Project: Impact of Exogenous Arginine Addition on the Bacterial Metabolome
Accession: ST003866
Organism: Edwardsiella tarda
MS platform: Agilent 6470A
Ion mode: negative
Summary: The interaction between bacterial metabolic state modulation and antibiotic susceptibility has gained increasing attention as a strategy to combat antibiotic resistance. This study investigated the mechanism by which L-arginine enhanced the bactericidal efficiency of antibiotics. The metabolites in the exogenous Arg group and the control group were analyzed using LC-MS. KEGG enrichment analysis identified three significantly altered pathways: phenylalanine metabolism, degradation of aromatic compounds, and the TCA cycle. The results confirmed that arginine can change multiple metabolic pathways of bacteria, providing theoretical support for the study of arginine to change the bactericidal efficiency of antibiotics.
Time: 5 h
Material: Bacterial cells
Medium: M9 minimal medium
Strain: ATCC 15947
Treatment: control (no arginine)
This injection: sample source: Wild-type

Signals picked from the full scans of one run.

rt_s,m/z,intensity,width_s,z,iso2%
523,451.4467,4.6e6,3,1,-
523,889.5325,2.3e6,4,1,-
523,1374.7831,2.2e6,6,1,-
523,524.2979,2.1e6,5,1,-
523,224.8195,1.3e6,2,-,-
523,902.0498,1.3e6,2,-,-
523,901.0476,8.7e5,3,-,-
523,451.2281,5.3e6,2,1,-
523,508.2667,4.4e6,6,1,-
523,113.0691,6.4e5,6,-,-
524,224.8174,1.0e6,5,-,-
524,239.2006,9.0e5,5,-,-
524,144.9904,7.0e5,13,-,-
524,598.3137,1.5e6,4,-,-
524,494.2896,2.4e6,5,-,-
524,249.1485,2.0e6,4,-,-
524,112.8202,9.0e5,4,-,-
524,112.5887,6.5e5,3,-,-
524,116.3441,6.2e5,1,-,-
524,117.9235,5.8e5,27,-,-
525,906.5117,1.8e6,4,-,-
525,421.2248,4.7e6,3,1,-
525,603.3407,2.7e6,4,1,-
525,520.2535,2.6e6,3,-,-
525,655.2288,1.0e6,4,-,-
525,479.2398,9.4e5,4,-,-
525,102.9306,5.9e5,18,-,-
526,932.5276,4.7e6,3,1,-
526,113.8099,1.8e6,5,-,-
526,506.2879,1.7e6,4,-,-
526,954.5114,1.2e6,3,-,-
526,555.3197,1.2e6,3,-,-
526,662.2717,1.0e6,5,-,-
526,120.3184,9.8e5,3,-,-
526,1297.7627,6.1e5,3,-,-
526,120.5674,5.9e5,5,-,-
526,114.0608,5.4e5,3,-,-
526,536.2626,3.7e6,5,1,-
526,120.3169,2.3e6,5,-,-
526,535.2791,1.9e6,5,-,-
526,120.5648,1.6e6,4,-,-
526,506.2524,1.5e6,5,-,-
526,529.2815,1.4e6,3,-,-
526,538.2754,1.2e6,3,-,-
526,907.5142,8.7e5,4,-,-
526,113.8124,7.5e5,7,-,-
526,130.9706,6.0e5,15,-,-
526,129.5624,5.7e5,3,-,-
526,790.2024,5.6e5,2,-,-
527,868.4725,3.4e6,5,1,-
527,523.2285,2.9e6,3,-,-
527,509.2518,1.7e6,5,-,-
527,617.2303,1.4e6,3,-,-
527,275.1682,1.2e6,5,-,-
527,564.2929,7.7e5,3,-,-
527,134.0458,6.2e5,14,-,-
527,115.9424,6.1e5,15,-,-
527,419.2208,2.1e6,5,-,-
527,492.2336,1.5e6,12,-,-
527,615.3402,1.2e6,5,-,-
527,269.2116,6.8e5,4,-,-
528,481.0520,1.8e6,3,-,-
528,899.4660,1.2e6,3,-,-
528,936.4592,1.1e6,4,-,-
528,249.1523,8.5e5,12,-,-
528,105.3501,7.6e5,6,-,-
528,520.2670,1.9e6,5,-,-
528,877.4859,1.8e6,4,1,-
528,436.2557,1.4e6,17,-,-
528,108.7676,7.0e5,4,-,-
529,450.2791,4.9e6,3,-,-
529,522.2819,1.8e6,5,-,-
529,549.1520,1.2e6,8,-,-
529,455.1757,1.1e6,9,-,-
529,777.4335,4.2e6,4,1,16
529,881.4171,2.8e6,5,-,-
529,461.2733,2.0e6,6,-,-
529,820.4765,1.4e6,5,-,-
529,449.1901,1.1e6,6,-,-
529,811.4978,9.9e5,3,-,-
529,397.3715,9.1e5,3,-,-
529,581.2917,8.1e5,7,-,-
529,950.4090,8.1e5,5,-,-
529,115.8042,6.3e5,8,-,-
530,480.1956,3.0e6,7,-,-
530,453.1794,2.9e6,8,-,-
530,396.2612,2.5e6,8,-,-
530,667.1700,2.5e6,9,-,-
530,622.3111,2.1e6,5,-,-
530,398.5904,2.1e6,4,-,-
530,585.3297,2.1e6,5,-,-
530,393.8752,2.0e6,3,-,-
530,115.8016,1.4e6,11,-,-
530,226.1813,1.1e6,5,-,-
530,577.1882,9.5e5,9,-,-
530,561.2956,9.2e5,5,-,-
530,505.7806,1.2e6,8,-,-
530,228.2286,1.1e6,6,-,-
530,130.9276,8.9e5,22,-,-
530,224.8240,7.7e5,3,-,-
